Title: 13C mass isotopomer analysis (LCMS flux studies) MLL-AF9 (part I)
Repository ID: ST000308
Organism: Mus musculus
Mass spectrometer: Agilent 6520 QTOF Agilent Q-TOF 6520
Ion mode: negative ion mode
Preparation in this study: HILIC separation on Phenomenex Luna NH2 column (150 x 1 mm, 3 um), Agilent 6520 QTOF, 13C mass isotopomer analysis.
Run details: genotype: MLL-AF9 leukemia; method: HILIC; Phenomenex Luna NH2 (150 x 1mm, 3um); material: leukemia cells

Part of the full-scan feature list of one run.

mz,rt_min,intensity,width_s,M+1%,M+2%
204.048,15.05,8.1e3,5,-,-
161.044,15.07,1.4e4,7,8,-
147.029,15.08,1.6e5,7,6,1
129.019,15.08,5.7e4,5,-,-
251.004,15.10,9.2e3,5,14,-
117.018,15.17,1.8e4,8,7,-
133.013,15.22,5.1e5,12,5,-
115.003,15.22,1.6e5,13,5,-
275.020,15.22,1.1e5,8,9,3
308.990,15.22,3.2e4,8,14,8
71.014,15.22,3.0e4,13,4,-
274.024,15.22,2.5e4,8,-,-
613.138,15.23,2.5e4,9,25,7
241.143,15.27,7.9e3,13,15,-
236.987,15.30,3.8e4,18,12,6
235.990,15.32,9.7e3,14,-,-
378.096,15.38,1.2e4,10,18,10
302.533,15.42,7.7e3,9,11,-
563.067,15.42,7.5e3,8,-,-
606.074,15.43,6.8e5,8,19,5
628.054,15.43,1.6e4,8,26,9
122.905,15.45,1.2e4,5,-,-
784.148,15.45,9.3e3,8,33,-
535.035,15.48,9.4e3,8,-,-
171.063,15.50,1.2e4,6,8,-
565.046,15.52,2.5e5,8,17,5
326.978,15.52,2.7e4,7,8,-
171.005,15.53,3.0e4,8,5,-
174.937,15.55,1.5e4,7,-,-
300.046,15.57,1.4e4,10,12,-
382.098,15.57,1.1e4,11,21,6
229.010,15.58,7.1e4,11,6,-
356.987,15.58,1.3e4,8,12,8
425.078,15.58,1.1e4,8,16,17
288.948,15.60,1.9e4,8,17,11
321.047,15.60,8.3e3,9,-,-
289.031,15.62,3.5e4,9,9,-
96.968,15.63,1.2e4,18,-,-
259.021,15.65,1.5e5,10,7,3
519.057,15.65,1.0e4,5,-,-
